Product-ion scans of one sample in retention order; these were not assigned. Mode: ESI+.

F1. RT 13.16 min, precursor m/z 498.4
116.8 ... 89; 158.8 ... 450; 160.8 ... 114; 226.7 ... 999; 227.7 ... 152; 258.8 ... 83; 292.6 ... 95; 347.8 ... 83; 353.7 ... 89; 443.7 ... 83; 455.8 ... 87; 456.6 ... 85; 460.8 ... 98; 498.8 ... 81

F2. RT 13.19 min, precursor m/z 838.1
98.0 ... 92; 129.8 ... 73; 158.8 ... 191; 181.8 ... 74; 226.7 ... 999; 227.7 ... 171; 294.6 ... 176; 357.5 ... 85; 362.5 ... 443; 363.5 ... 79; 430.4 ... 286; 460.6 ... 74; 801.4 ... 98; 836.2 ... 73

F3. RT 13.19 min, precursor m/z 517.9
158.8 ... 93; 226.7 ... 90; 312.9 ... 47; 376.7 ... 47; 382.8 ... 55; 384.8 ... 73; 448.7 ... 46; 514.8 ... 149; 515.8 ... 173; 515.9 ... 51; 517.6 ... 45; 517.8 ... 999; 518.0 ... 46; 518.0 ... 47

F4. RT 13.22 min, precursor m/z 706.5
145.0 ... 114; 158.8 ... 199; 162.8 ... 120; 183.6 ... 94; 226.7 ... 159; 227.7 ... 126; 300.9 ... 151; 382.8 ... 98; 395.5 ... 106; 430.5 ... 114; 434.8 ... 122; 448.8 ... 114; 706.5 ... 999; 706.8 ... 130

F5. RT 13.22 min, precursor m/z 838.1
134.9 ... 78; 140.5 ... 85; 156.9 ... 82; 158.8 ... 380; 159.3 ... 82; 226.7 ... 999; 227.7 ... 174; 294.6 ... 81; 362.6 ... 294; 430.5 ... 156; 431.5 ... 70; 619.8 ... 85; 702.2 ... 87; 834.8 ... 93

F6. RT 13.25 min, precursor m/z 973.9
98.4 ... 103; 157.5 ... 103; 158.8 ... 356; 184.7 ... 120; 192.9 ... 92; 217.6 ... 90; 226.7 ... 999; 293.4 ... 97; 362.6 ... 352; 429.9 ... 94; 430.5 ... 336; 498.4 ... 186; 905.9 ... 101; 938.7 ... 105

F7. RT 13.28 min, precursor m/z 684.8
198.9 ... 110; 226.7 ... 223; 259.0 ... 110; 354.7 ... 98; 394.8 ... 104; 416.4 ... 106; 452.8 ... 108; 549.7 ... 121; 616.8 ... 119; 619.9 ... 94; 654.7 ... 108; 669.5 ... 110; 683.1 ... 127; 684.7 ... 999

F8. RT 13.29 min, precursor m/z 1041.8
145.9 ... 85; 158.8 ... 133; 160.8 ... 88; 224.3 ... 79; 226.7 ... 999; 362.5 ... 283; 430.4 ... 407; 498.4 ... 198; 502.4 ... 84; 566.3 ... 166; 567.3 ... 96; 600.2 ... 103; 684.7 ... 190; 685.7 ... 147

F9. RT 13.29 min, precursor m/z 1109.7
158.8 ... 189; 226.7 ... 999; 243.7 ... 101; 253.7 ... 103; 362.5 ... 408; 430.4 ... 352; 431.4 ... 105; 432.4 ... 110; 498.4 ... 277; 498.5 ... 105; 566.3 ... 155; 702.1 ... 185; 754.9 ... 101; 770.0 ... 117

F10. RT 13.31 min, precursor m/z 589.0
144.8 ... 62; 175.8 ... 71; 182.2 ... 60; 184.7 ... 102; 266.1 ... 65; 305.9 ... 999; 306.9 ... 144; 307.9 ... 62; 309.0 ... 80; 384.8 ... 66; 586.8 ... 77; 586.9 ... 147; 588.9 ... 115; 589.4 ... 80

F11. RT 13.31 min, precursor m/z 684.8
104.6 ... 60; 148.9 ... 71; 181.3 ... 59; 320.5 ... 69; 402.4 ... 63; 484.9 ... 63; 586.9 ... 65; 618.4 ... 62; 642.0 ... 67; 681.4 ... 73; 681.5 ... 63; 682.8 ... 69; 684.5 ... 62; 684.7 ... 999

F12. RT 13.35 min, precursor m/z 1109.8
95.9 ... 97; 151.5 ... 93; 158.8 ... 184; 226.7 ... 999; 243.7 ... 126; 266.7 ... 123; 294.6 ... 126; 307.9 ... 99; 362.5 ... 409; 430.4 ... 134; 431.5 ... 112; 444.9 ... 104; 498.4 ... 318; 566.3 ... 216

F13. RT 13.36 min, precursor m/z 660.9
107.9 ... 68; 148.7 ... 75; 154.5 ... 80; 226.7 ... 101; 232.7 ... 79; 382.7 ... 92; 408.7 ... 72; 458.7 ... 70; 494.7 ... 161; 495.7 ... 74; 504.8 ... 80; 657.8 ... 68; 659.0 ... 74; 660.8 ... 999

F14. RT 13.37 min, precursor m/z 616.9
278.9 ... 86; 304.9 ... 84; 366.2 ... 98; 401.4 ... 75; 412.9 ... 73; 433.9 ... 80; 481.7 ... 86; 572.9 ... 73; 583.3 ... 94; 614.5 ... 75; 615.0 ... 191; 616.5 ... 75; 616.9 ... 999; 617.0 ... 80

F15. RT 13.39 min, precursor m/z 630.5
111.8 ... 165; 158.8 ... 517; 195.5 ... 160; 226.7 ... 999; 266.7 ... 157; 309.9 ... 157; 354.7 ... 163; 362.6 ... 239; 493.4 ... 157; 543.5 ... 151; 627.3 ... 157; 628.5 ... 157; 630.5 ... 165; 630.9 ... 163

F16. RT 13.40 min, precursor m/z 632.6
109.6 ... 64; 140.8 ... 70; 158.8 ... 548; 159.9 ... 63; 226.7 ... 999; 227.7 ... 76; 353.5 ... 65; 452.4 ... 80; 586.0 ... 97; 630.5 ... 73; 630.8 ... 115; 632.5 ... 867; 632.8 ... 73; 632.8 ... 87

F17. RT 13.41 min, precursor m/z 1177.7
158.8 ... 146; 226.7 ... 999; 227.7 ... 108; 236.2 ... 108; 241.4 ... 100; 314.0 ... 86; 362.6 ... 348; 363.6 ... 85; 430.5 ... 361; 498.4 ... 275; 566.3 ... 135; 634.3 ... 123; 702.2 ... 136; 770.1 ... 136

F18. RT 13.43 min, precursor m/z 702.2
95.9 ... 55; 153.0 ... 54; 158.8 ... 610; 187.3 ... 51; 209.7 ... 51; 212.1 ... 68; 226.7 ... 999; 227.7 ... 98; 228.7 ... 75; 320.8 ... 57; 362.5 ... 103; 430.4 ... 64; 593.5 ... 68; 670.1 ... 57

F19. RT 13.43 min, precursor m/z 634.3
110.9 ... 68; 128.4 ... 73; 140.2 ... 76; 158.8 ... 892; 206.9 ... 72; 226.7 ... 999; 227.7 ... 68; 228.7 ... 106; 294.6 ... 69; 362.5 ... 99; 430.4 ... 75; 609.1 ... 62; 632.5 ... 140; 634.5 ... 76

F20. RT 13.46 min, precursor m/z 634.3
125.5 ... 71; 158.8 ... 665; 164.8 ... 78; 195.9 ... 80; 222.9 ... 92; 226.4 ... 73; 226.7 ... 999; 227.7 ... 130; 230.7 ... 80; 310.6 ... 73; 362.5 ... 110; 425.3 ... 71; 498.8 ... 78; 517.3 ... 89

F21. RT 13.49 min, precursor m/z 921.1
106.7 ... 123; 226.7 ... 164; 242.7 ... 264; 278.9 ... 146; 342.5 ... 126; 378.5 ... 116; 379.5 ... 128; 453.5 ... 164; 565.4 ... 164; 567.4 ... 116; 624.1 ... 113; 708.7 ... 113; 766.0 ... 111; 921.0 ... 999

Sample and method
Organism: Coussarea curvigemmia
Mass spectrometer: impact
Preparation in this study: Plant extracts analysed at 10x, 20x or 100x dilution by LC-MS/MS on a Bruker impact QTOF.
Dose: 100x dilution
Material: plant extract
Data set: Psychotria Plant Extracts
Tags: Psychotria, Plant
